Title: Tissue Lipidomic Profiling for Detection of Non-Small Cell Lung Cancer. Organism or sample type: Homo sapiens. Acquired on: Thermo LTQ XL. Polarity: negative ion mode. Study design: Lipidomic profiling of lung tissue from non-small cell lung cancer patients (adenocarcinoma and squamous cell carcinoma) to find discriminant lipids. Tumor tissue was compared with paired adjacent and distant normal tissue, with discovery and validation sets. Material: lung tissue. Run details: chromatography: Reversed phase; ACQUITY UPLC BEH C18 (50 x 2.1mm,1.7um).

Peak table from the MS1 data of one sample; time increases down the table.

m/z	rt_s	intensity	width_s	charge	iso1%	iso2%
776.4799	532	9.0e4	7	-	-	-
867.5801	532	8.3e4	9	-	-	-
1108.6559	534	7.9e4	16	-	-	-
255.8437	534	6.8e4	14	-	-	-
1117.6666	535	2.3e5	26	-	-	-
702.5452	535	1.2e5	14	-	-	-
191.6364	535	6.9e4	24	-	-	-
891.5878	536	1.5e5	30	-	-	-
586.4976	536	1.1e5	21	-	-	-
775.4888	536	8.4e4	18	-	-	-
149.9934	536	6.2e4	55	-	-	-
326.0809	537	9.4e4	17	-	-	-
255.2327	537	8.5e4	36	-	-	-
218.0465	537	7.3e4	51	-	-	-
260.0577	537	6.2e4	15	-	-	-
948.6198	538	1.8e5	28	-	-	-
232.9879	538	7.1e4	21	-	-	-
881.6132	539	2.1e5	15	-	-	-
139.0136	539	5.9e4	10	-	-	-
236.0572	539	5.7e4	8	-	-	-
231.9312	541	4.2e5	95	-	-	-
187.9410	541	2.7e5	87	-	-	-
225.0611	541	1.8e5	12	-	-	-
664.4174	541	1.4e5	25	-	-	-
789.4861	541	1.3e5	43	-	-	-
200.0458	541	7.1e4	12	-	-	-
173.0347	541	6.7e4	7	-	-	-
858.6143	542	5.6e5	22	1	23	-
197.1379	542	2.7e5	31	-	-	-
197.3886	542	1.2e5	31	-	-	-
1118.6704	542	1.2e5	30	-	-	-
904.5152	542	1.0e5	7	-	-	-
234.0417	542	5.9e4	14	-	-	-
816.5688	543	4.4e5	47	-	-	-
880.6064	543	2.1e5	26	-	-	-
1130.6646	543	1.7e5	16	-	-	-
789.6239	543	1.5e5	29	-	-	-
117.0191	543	1.0e5	25	-	-	-
188.0093	543	7.3e4	59	-	-	-
367.2637	544	7.0e4	7	-	-	-
101.0230	544	6.1e4	12	-	-	-
864.6102	545	8.7e4	17	-	-	-
874.6759	545	7.9e4	6	-	-	-
701.5123	546	2.3e5	17	-	-	-
1131.6649	546	9.0e4	21	-	-	-
965.6161	546	8.4e4	24	-	-	-
787.9524	546	6.7e4	8	-	-	-
784.9588	547	7.9e4	22	2	108	-
574.4782	547	7.5e4	12	-	-	-
211.0255	547	7.3e4	13	-	-	-
978.6119	547	6.4e4	9	-	-	-
788.4488	549	2.3e5	35	1	50	-
882.6226	549	1.6e5	24	-	-	-
341.1258	549	1.4e5	20	-	-	-
817.5714	549	1.4e5	37	-	-	-
109.9982	549	1.1e5	68	-	-	-
704.5634	549	6.9e4	7	-	-	-
205.0512	549	6.0e4	18	-	-	-
800.5539	550	8.9e4	30	-	-	-
841.6467	550	8.3e4	12	-	-	-
801.5656	551	4.1e5	38	-	-	-
789.6134	551	2.3e5	18	-	-	-
283.2642	551	8.9e4	24	-	-	-
278.0565	551	7.3e4	53	-	-	-
130.0497	551	7.2e4	46	-	-	-
745.5030	551	6.0e4	10	-	-	-
132.0190	552	4.8e5	96	-	-	-
207.0305	552	1.3e5	9	-	-	-
196.0510	552	8.4e4	13	-	-	-
225.0412	552	7.9e4	21	-	-	-
785.7790	552	7.7e4	24	-	-	-
791.3147	552	7.5e4	17	-	-	-
222.0415	553	8.8e4	66	-	-	-
686.5740	553	6.6e4	13	-	-	-
712.5286	554	2.8e5	18	1	47	-
152.9947	555	9.8e4	35	-	-	-
868.6058	555	8.2e4	8	-	-	-
295.0837	555	6.1e4	29	-	-	-
204.0297	555	5.8e4	28	-	-	-
925.6236	557	1.2e5	22	-	-	-
117.0190	557	1.0e5	23	-	-	-
673.4820	557	9.3e4	60	-	-	-
754.5559	557	9.3e4	15	-	-	-
209.0660	557	8.3e4	43	-	-	-
281.2485	557	5.9e4	21	-	-	-
118.0033	558	2.6e5	249	-	-	-
193.0230	558	1.9e5	89	-	-	-
842.5840	558	1.3e5	18	-	-	-
187.0251	558	1.0e5	41	-	-	-
856.5350	558	8.4e4	27	-	-	-
772.5199	558	6.8e4	22	-	-	-
185.6363	558	6.6e4	14	-	-	-
149.9934	558	6.5e4	27	-	-	-
233.0465	558	6.0e4	7	-	-	-
766.5868	559	4.8e5	20	1	17	-
360.7148	559	9.4e4	67	-	-	-
647.4661	559	8.7e4	23	-	-	-
193.0510	559	7.8e4	46	-	-	-
145.0503	559	7.0e4	23	-	-	-
183.0752	559	6.6e4	16	-	-	-
